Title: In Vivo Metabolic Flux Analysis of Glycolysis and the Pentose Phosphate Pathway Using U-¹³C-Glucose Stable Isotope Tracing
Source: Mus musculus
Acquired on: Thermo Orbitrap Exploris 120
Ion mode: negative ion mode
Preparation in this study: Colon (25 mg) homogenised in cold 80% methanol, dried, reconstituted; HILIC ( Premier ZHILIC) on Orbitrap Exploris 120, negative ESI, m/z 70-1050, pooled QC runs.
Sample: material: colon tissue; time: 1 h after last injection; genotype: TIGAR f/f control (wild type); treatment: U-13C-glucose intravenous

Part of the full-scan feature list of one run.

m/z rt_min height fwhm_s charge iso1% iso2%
215.0328 4.28 2.9e5 2 1 21 32
187.0976 4.28 2.3e5 3 - - -
161.0455 4.28 1.7e5 3 - - -
191.0197 4.28 3.8e5 4 1 10 -
290.9450 4.28 3.7e5 11 1 10 -
208.9858 4.28 3.5e5 4 1 8 35
173.0092 4.29 1.5e6 3 1 7 3
226.9964 4.29 7.5e5 5 1 8 29
99.0088 4.29 5.3e5 9 - - -
174.0171 4.29 3.4e5 8 - - -
254.0154 4.29 2.3e5 4 - - -
89.0244 4.29 1.0e6 7 - - -
112.0517 4.29 9.5e5 3 - - -
361.0129 4.29 2.4e5 2 - - -
230.0394 4.30 6.5e5 2 1 19 11
147.0685 4.30 6.4e5 1 - - -
177.0290 4.30 1.6e6 1 - - -
85.0295 4.30 8.2e5 2 - - -
281.2486 4.30 4.1e5 37 - - -
167.0438 4.30 1.8e5 3 - - -
181.0449 4.31 6.5e5 2 - - -
120.0316 4.31 2.3e5 43 - - -
533.1089 4.31 2.1e5 4 - - -
128.0353 4.32 6.8e5 6 - - -
72.9931 4.32 5.6e5 4 - - -
131.0350 4.32 3.3e5 3 - - -
319.0478 4.32 3.1e5 3 - - -
152.9958 4.32 1.8e5 2 - - -
343.0758 4.32 1.2e6 4 - - -
101.0244 4.32 1.2e6 3 - - -
133.0143 4.32 1.1e6 3 1 12 -
274.9501 4.32 9.8e5 4 - - -
129.0193 4.32 6.4e5 2 - - -
73.0295 4.32 6.3e5 4 - - -
148.0720 4.32 6.1e5 4 - - -
191.0197 4.32 5.2e5 5 1 22 -
234.9915 4.32 4.6e5 5 - - -
147.0299 4.32 4.4e5 5 - - -
739.1040 4.32 3.1e5 2 - - -
511.1270 4.32 2.1e5 3 1 52 -
329.0870 4.32 1.9e5 5 - - -
421.0752 4.32 1.8e5 2 - - -
147.0686 4.33 1.3e6 2 - - -
85.0295 4.33 1.2e6 3 - - -
127.0037 4.33 8.1e5 3 1 11 -
443.0571 4.33 7.4e5 2 1 14 -
358.0463 4.33 7.2e5 2 1 22 54
201.0710 4.33 6.9e5 3 1 16 22
587.0266 4.33 5.6e5 2 1 21 -
541.0899 4.33 5.6e5 3 1 33 -
395.0208 4.33 4.2e5 3 - - -
641.0712 4.33 3.5e5 2 - - -
119.0171 4.33 3.2e5 4 - - -
351.0569 4.33 2.6e5 2 - - -
709.1407 4.33 2.4e5 3 1 46 -
197.0577 4.33 2.3e5 2 - - -
178.0323 4.33 2.3e5 3 - - -
839.0846 4.33 2.1e5 1 - - -
657.0450 4.33 1.9e5 1 - - -
571.0528 4.33 1.4e6 2 1 17 -
181.0449 4.33 9.5e5 2 - - -
203.0866 4.33 9.3e5 4 - - -
389.0127 4.33 7.7e5 2 - - -
769.0669 4.33 5.8e5 2 1 32 -
109.0408 4.33 3.9e5 3 - - -
481.1640 4.33 2.5e5 2 - - -
413.0943 4.33 2.0e5 3 - - -
112.0517 4.33 9.4e5 1 - - -
256.9395 4.33 7.9e5 4 - - -
791.0488 4.33 3.7e5 2 - - -
785.0410 4.33 3.5e5 2 1 36 -
83.0138 4.33 3.0e5 4 - - -
557.0637 4.33 2.4e5 3 1 38 -
740.1070 4.33 1.9e5 2 - - -
807.0229 4.34 3.9e5 2 1 31 -
344.0791 4.34 3.3e5 4 - - -
372.0310 4.34 2.7e5 3 - - -
755.0777 4.34 2.4e5 2 - - -
410.9947 4.34 2.0e5 2 - - -
253.0021 4.34 1.7e5 5 - - -
345.0824 4.34 2.0e5 4 - - -
168.9893 4.35 3.4e5 13 - - -
563.0717 4.35 2.4e5 3 - - -
395.1159 4.35 1.7e5 3 - - -
260.0024 4.35 4.8e5 3 - - -
85.0043 4.35 3.6e5 10 - - -
129.0580 4.36 2.2e5 5 - - -
142.9986 4.36 1.5e6 1 1 8 -
173.0092 4.36 1.1e6 1 1 8 -
226.9964 4.36 3.9e5 2 - - -
316.1228 4.36 3.6e5 6 - - -
249.0468 4.36 2.6e5 2 1 17 -
314.1163 4.37 7.8e5 7 - - -
257.0779 4.37 2.5e5 2 - - -
315.1197 4.37 6.0e5 7 - - -
290.9450 4.37 3.1e5 2 - - -
203.0205 4.37 3.0e5 3 1 25 35
134.0472 4.37 3.0e5 20 - - -
230.0394 4.38 1.4e6 3 1 23 -
173.0092 4.38 1.1e6 2 - - -
